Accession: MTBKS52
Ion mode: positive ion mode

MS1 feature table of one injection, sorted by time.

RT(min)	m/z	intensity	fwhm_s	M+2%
16.34	102.130	2.9e1	9	-
16.34	413.269	1.6e1	5	-
16.35	578.559	3.5e1	5	-
16.35	524.513	2.8e1	4	-
16.35	660.664	1.7e1	4	-
16.35	511.495	1.2e1	5	-
16.35	487.350	1.0e1	5	-
16.35	182.964	3.1e1	3	-
16.35	670.634	2.1e1	5	-
16.36	112.518	1.9e1	2	-
16.36	663.645	1.2e1	3	-
16.37	143.962	3.4e1	12	-
16.37	574.532	1.8e1	8	-
16.37	607.599	1.8e1	5	-
16.37	558.514	1.1e1	6	-
16.37	718.737	9.1e0	5	-
16.37	359.243	8.1e0	5	-
16.37	507.456	8.1e0	4	-
16.38	110.023	1.5e1	4	-
16.38	573.512	1.2e1	5	-
16.39	533.485	1.3e1	5	-
16.39	598.545	1.2e1	5	-
16.39	241.887	9.1e0	3	-
16.39	257.140	6.5e0	4	-
16.40	273.171	3.2e1	4	-
16.40	534.503	2.4e1	4	-
16.40	577.548	2.3e1	5	-
16.40	630.596	2.1e1	8	-
16.40	674.667	1.9e1	7	-
16.40	595.604	1.8e1	3	-
16.40	544.485	9.1e0	5	-
16.40	677.681	7.1e0	4	-
16.41	243.886	2.8e1	5	-
16.41	645.601	1.3e1	7	-
16.41	678.699	1.3e1	6	-
16.41	615.566	1.1e1	5	-
16.41	136.013	1.0e1	3	-
16.41	147.936	9.1e0	4	-
16.41	590.567	2.4e1	4	-
16.41	512.518	2.0e1	4	-
16.41	660.636	1.8e1	4	-
16.41	215.128	1.5e1	5	-
16.41	549.512	1.5e1	4	-
16.41	102.092	1.5e1	3	-
16.42	243.891	2.6e1	4	-
16.42	182.190	2.2e1	4	-
16.42	621.611	2.1e1	5	-
16.42	602.575	2.1e1	6	-
16.42	589.540	1.1e1	4	-
16.43	578.568	3.4e1	8	-
16.43	613.183	2.8e1	4	-
16.43	562.523	2.6e1	5	-
16.43	638.221	2.4e1	6	-
16.43	615.153	2.1e1	8	-
16.43	526.551	1.5e1	9	-
16.43	793.548	1.3e1	4	-
16.43	384.353	1.0e1	4	-
16.44	399.302	1.7e1	5	-
16.44	637.649	1.4e1	4	-
16.45	618.590	3.5e1	6	-
16.45	568.586	3.3e1	12	-
16.45	639.217	2.2e1	4	-
16.45	647.639	1.2e1	5	-
16.45	149.931	9.1e0	6	-
16.45	142.098	8.1e0	3	-
16.46	634.621	3.1e1	5	-
16.46	632.610	2.9e1	4	-
16.46	243.891	2.6e1	4	-
16.46	662.664	2.0e1	2	-
16.46	391.289	1.6e1	9	-
16.46	616.141	1.3e1	4	-
16.46	147.931	1.1e1	4	-
16.46	721.729	5.1e0	4	-
16.47	538.530	3.2e1	7	-
16.47	580.586	3.2e1	4	-
16.47	111.521	2.1e1	7	-
16.47	652.679	1.6e1	4	-
16.47	591.582	1.6e1	8	-
16.47	359.257	1.6e1	4	-
16.47	672.621	1.5e1	5	-
16.47	546.501	1.4e1	8	-
16.47	157.084	1.0e1	14	-
16.47	480.454	6.1e0	3	-
16.48	552.546	2.9e1	6	-
16.48	141.961	2.8e1	6	-
16.48	562.540	2.3e1	4	-
16.48	113.019	1.5e1	5	-
16.48	609.626	1.4e1	6	-
16.48	149.936	1.1e1	5	-
16.48	521.513	1.0e1	4	-
16.48	511.503	1.0e1	6	-
16.48	284.910	9.7e0	6	-
16.48	599.521	9.3e0	4	-
16.48	102.073	8.1e0	4	-
16.49	620.614	2.9e1	6	-
16.49	170.099	1.5e1	10	-
16.49	691.723	5.1e0	6	-
16.49	115.971	5.1e0	4	-
16.50	589.551	1.9e1	3	-
16.50	223.994	1.8e1	6	-
16.50	339.349	1.7e1	4	-
16.50	112.523	1.1e1	6	-
16.50	701.588	1.1e1	4	-
16.51	527.542	1.0e1	8	-
16.52	522.502	1.6e1	3	-
16.52	187.124	5.1e0	4	-
16.52	182.191	2.6e1	4	-
16.52	534.511	1.9e1	7	-
16.53	574.539	1.8e1	13	-
16.53	621.623	1.6e1	6	-
16.53	245.882	9.1e0	4	-
16.54	590.561	2.9e1	7	-
16.54	674.657	2.6e1	4	-
16.54	635.631	1.7e1	5	-
16.54	514.540	1.0e1	9	-
16.54	149.021	9.1e0	3	-
16.54	519.478	7.1e0	3	-
16.55	184.987	3.2e1	4	-
16.55	642.580	1.6e1	5	-
16.55	609.616	1.5e1	4	-
16.56	582.588	2.7e1	4	-
16.56	182.194	2.3e1	3	-
16.56	531.393	2.0e1	3	-
16.56	535.496	1.6e1	5	-
16.56	539.547	1.1e1	4	-
16.56	500.539	6.1e0	5	-
16.57	552.557	2.9e1	6	-
16.57	103.960	2.4e1	10	-
16.57	628.573	1.5e1	6	-
16.57	625.654	1.2e1	4	-
16.57	111.520	2.2e1	2	-
16.57	636.638	2.2e1	6	-
16.57	596.610	2.2e1	8	-
16.57	602.568	2.1e1	4	-
16.57	553.535	1.9e1	9	-
16.58	359.238	1.2e1	3	-
16.58	100.016	7.1e0	5	-
16.59	586.522	1.8e1	5	-
16.59	523.480	1.0e1	7	-
16.59	385.302	7.1e0	4	-
16.60	606.594	3.1e1	6	-
16.60	105.954	1.4e1	5	-
16.60	229.143	1.3e1	4	-
16.60	494.815	8.8e0	4	-
16.61	622.616	2.6e1	6	-
16.61	646.627	2.2e1	3	-
16.61	525.505	1.3e1	4	-
16.61	542.573	1.1e1	5	-
16.61	464.421	5.7e0	5	-
16.62	564.566	1.9e1	4	-
16.62	406.326	1.6e1	5	-
16.62	658.526	6.1e0	5	-
16.63	540.545	2.7e1	6	-
16.63	536.525	2.2e1	8	-
16.63	588.548	1.9e1	5	-
16.63	510.490	1.8e1	3	-
16.63	105.958	1.1e1	6	-
16.63	482.486	6.1e0	4	-
16.64	436.346	2.4e1	4	-
16.64	143.964	2.1e1	3	-
16.64	660.639	2.1e1	4	-
16.65	582.592	2.8e1	3	-
16.65	690.681	1.5e1	4	-
16.66	429.247	2.2e1	4	-
16.66	678.651	1.4e1	3	-
16.66	598.610	9.1e0	6	-
16.66	284.907	5.1e0	4	-
16.67	634.627	2.7e1	6	-
16.67	538.529	1.8e1	6	-
16.67	496.486	1.6e1	8	-
16.67	581.592	1.3e1	5	-
16.68	552.550	2.9e1	5	-
16.68	624.651	1.6e1	3	-
16.68	139.993	1.5e1	3	-
16.68	630.590	1.4e1	5	-
16.68	700.669	1.1e1	7	-
16.68	111.520	9.1e0	5	-
16.69	273.170	3.4e1	3	-
16.69	703.736	6.1e0	3	-
16.70	606.593	3.1e1	3	-
16.70	604.592	3.0e1	10	-
16.70	560.508	1.4e1	4	-
16.71	566.566	3.3e1	9	-
16.71	215.136	1.4e1	5	-
16.71	301.163	8.5e0	8	-
16.72	554.571	2.4e1	9	-
16.72	539.526	1.2e1	5	-
16.72	651.655	1.0e1	8	-
16.73	676.677	1.3e1	8	-
16.73	715.223	8.1e0	3	-
16.74	273.167	3.1e1	5	-
16.74	648.645	2.8e1	2	-
16.74	638.655	2.1e1	7	-
16.74	147.939	1.2e1	5	-
16.74	525.538	1.2e1	3	-
16.74	182.190	2.8e1	3	-
16.74	493.439	1.0e1	3	-
16.75	644.613	2.1e1	4	-
16.75	136.020	1.0e1	5	-
16.76	568.578	3.0e1	6	-
16.76	650.655	2.2e1	4	-
16.76	103.956	1.8e1	6	-
16.77	674.657	1.7e1	4	-
16.77	649.656	1.3e1	8	-
16.77	141.961	1.0e1	5	-
16.78	552.554	2.4e1	4	-
16.78	571.500	1.7e1	5	-
16.78	100.511	7.0e0	4	-
16.79	618.610	3.0e1	7	-
16.79	582.599	2.9e1	3	-
16.79	557.101	2.3e1	5	-
16.79	454.442	4.1e0	3	-
16.79	519.144	3.4e1	4	-
16.79	564.188	2.7e1	3	-
16.79	646.626	1.8e1	5	-
16.79	617.581	1.6e1	4	-
16.79	593.455	1.6e1	3	-
16.80	217.104	2.4e1	6	-
16.80	184.986	1.5e1	5	-
16.80	136.028	1.0e1	5	-
16.80	598.634	1.0e1	5	-
16.81	512.524	2.2e1	5	-
16.81	250.182	1.7e1	4	-
16.81	530.477	1.2e1	3	-
16.81	647.649	1.1e1	5	-
16.81	304.977	9.5e0	3	-
16.81	147.935	9.1e0	7	-
16.82	526.546	1.7e1	6	-
16.82	629.580	9.7e0	3	-
16.83	561.499	1.3e1	12	-
16.83	124.084	1.1e1	5	-
16.83	557.475	9.4e0	3	-
16.84	540.551	1.9e1	5	-
16.84	607.596	1.7e1	9	-
16.84	601.534	1.6e1	4	-
16.84	572.533	1.6e1	3	-
16.84	149.935	1.0e1	4	-
16.84	371.325	8.1e0	4	-
16.84	385.271	6.1e0	4	-
16.85	583.605	1.3e1	8	-
16.85	173.087	1.0e1	6	-
16.85	706.726	7.3e0	6	-
16.85	588.549	2.3e1	2	-
16.85	129.989	1.4e1	7	-
16.85	567.578	1.3e1	4	-
16.85	158.967	1.2e1	3	-
16.86	399.311	1.7e1	7	-
16.86	581.586	1.5e1	7	-
16.86	661.637	1.2e1	3	-
16.86	129.994	1.1e1	5	-
16.86	426.812	4.1e0	4	-
16.87	273.173	3.4e1	15	-
16.87	215.129	1.6e1	8	-
16.87	597.612	1.2e1	3	-
16.87	394.326	1.2e1	4	-
16.88	634.641	3.0e1	5	-
16.88	359.230	2.4e1	7	-
16.88	406.329	2.1e1	5	-
16.88	170.099	1.5e1	8	-
16.88	124.088	1.3e1	9	-
16.89	594.603	3.4e1	10	-
16.89	592.584	3.0e1	5	-
16.89	562.529	2.6e1	6	-
16.89	642.603	2.1e1	3	-
16.89	217.112	2.0e1	7	-
16.89	103.959	1.9e1	4	-
16.89	149.016	1.7e1	3	-
16.89	523.503	1.2e1	8	-
16.89	171.148	8.1e0	5	-
16.90	590.563	3.1e1	13	-
16.90	662.664	1.8e1	4	-
16.90	136.018	7.2e0	5	-
16.90	393.296	3.2e1	6	-
16.90	600.552	2.0e1	7	-
16.91	572.489	1.4e1	5	-
16.91	728.723	6.1e0	4	-
16.91	245.140	6.1e0	4	-
16.92	538.526	2.4e1	5	-
16.92	636.652	2.2e1	7	-
16.93	662.654	2.6e1	10	-
16.93	509.486	1.2e1	5	-
16.93	158.965	1.0e1	4	-
16.94	592.573	3.4e1	6	-
16.94	536.530	2.2e1	7	-
16.94	577.546	1.4e1	7	-
16.94	628.589	1.0e1	4	-
16.94	495.463	1.0e1	3	-
16.94	112.085	9.1e0	8	-
16.94	541.553	7.1e0	5	-
16.95	550.541	2.7e1	14	-
16.95	111.022	2.1e1	15	-
16.95	570.485	1.9e1	5	-
16.95	546.510	1.2e1	6	-
16.95	508.494	1.1e1	3	-
16.96	603.571	1.4e1	6	-
16.96	534.506	1.3e1	2	-
16.96	494.475	1.2e1	4	-
16.96	580.580	3.5e1	5	-
16.96	552.556	2.9e1	4	-
16.96	182.187	2.2e1	5	-
16.97	644.611	1.8e1	3	-
16.97	102.082	1.3e1	3	-
16.97	184.990	8.3e0	5	-
16.97	352.321	8.1e0	4	-
16.98	374.306	2.9e1	4	-
16.98	540.550	1.9e1	4	-
16.99	487.370	1.6e1	6	-
16.99	589.536	1.2e1	5	-
16.99	557.486	1.1e1	4	-
16.99	691.706	6.1e0	2	-
17.00	175.150	2.7e1	2	-
17.00	376.321	2.3e1	2	-
17.00	853.466	2.2e1	3	-
17.00	103.959	2.1e1	7	-
17.00	563.533	1.6e1	10	-
17.00	679.687	1.6e1	4	-
17.00	600.555	1.5e1	6	-
17.00	522.517	1.5e1	5	-
17.00	664.669	1.4e1	4	-
17.00	384.348	9.1e0	4	-
17.00	625.537	7.1e0	4	-
17.00	542.579	6.1e0	5	-
17.01	570.578	1.2e1	4	-
17.01	596.497	9.1e0	4	-
17.01	143.957	6.6e0	5	-
17.01	544.482	9.0e0	4	-
17.01	506.443	7.1e0	4	-
17.01	100.507	3.2e0	3	-
17.02	606.601	3.5e1	6	-
17.02	139.986	1.0e1	5	-
17.03	706.715	1.6e1	4	-
17.04	853.451	2.1e1	3	-
17.04	537.529	1.5e1	6	-
17.04	577.553	1.4e1	4	-
17.04	587.537	1.1e1	3	-
17.04	585.467	9.1e0	4	-
17.05	414.272	1.9e1	6	-
17.05	158.968	1.6e1	6	-
17.05	331.203	9.1e0	4	-
17.05	481.450	7.1e0	4	-
17.06	568.578	3.3e1	5	-
17.06	510.505	2.4e1	4	-
17.06	560.517	1.8e1	3	-
17.06	129.990	1.8e1	6	-
17.06	674.654	1.7e1	4	-
17.06	369.402	1.3e1	4	-
17.07	588.550	2.8e1	10	-
17.07	562.534	2.7e1	7	-
17.07	549.512	2.0e1	6	-
17.07	265.973	1.6e1	4	-
17.07	574.539	1.6e1	4	-
17.07	612.561	1.5e1	5	-
17.07	915.435	7.1e0	7	-
17.07	695.736	5.3e0	4	-
17.07	592.578	3.6e1	8	-
17.07	538.530	2.8e1	4	-
17.07	602.555	2.5e1	4	-
17.07	583.604	1.5e1	6	-
17.07	105.956	1.3e1	7	-
17.08	103.959	2.5e1	9	-
17.08	600.550	2.3e1	12	-
17.08	598.588	1.9e1	4	-
17.08	365.890	8.1e0	4	-
17.09	648.639	3.0e1	15	-
17.09	662.665	2.8e1	4	-
17.09	524.517	2.6e1	3	-
17.09	441.303	2.1e1	3	-
17.09	603.575	2.1e1	6	-
17.09	540.546	2.1e1	5	-
17.09	170.102	1.1e1	4	-
17.10	604.583	3.6e1	7	-
17.10	632.613	2.8e1	8	-
17.10	618.585	2.7e1	6	-
17.10	680.479	2.5e1	4	-
17.10	742.496	1.9e1	7	-
17.10	584.617	1.7e1	4	-
17.10	129.994	1.5e1	4	-
17.11	576.545	3.5e1	13	-
17.11	593.585	2.0e1	5	-
17.11	609.620	1.9e1	8	-
17.11	605.595	1.6e1	8	-
17.11	547.498	1.5e1	3	-
17.11	743.501	1.5e1	5	-
17.11	675.646	1.4e1	5	-
17.11	673.641	1.0e1	4	-
17.12	748.538	2.0e1	5	-
17.12	512.537	1.9e1	5	-
17.12	504.447	6.1e0	3	-
17.12	748.526	2.8e1	5	-
17.12	522.509	2.4e1	8	-
17.12	700.668	1.4e1	6	-
17.13	630.602	2.9e1	9	-
17.13	524.509	2.6e1	8	-
17.13	601.550	1.5e1	10	-
17.13	731.486	1.1e1	4	-
17.14	634.623	3.7e1	13	-
17.14	554.562	2.8e1	9	-
17.14	616.576	2.5e1	3	-
17.14	534.500	2.0e1	10	-
17.14	714.680	1.2e1	3	-
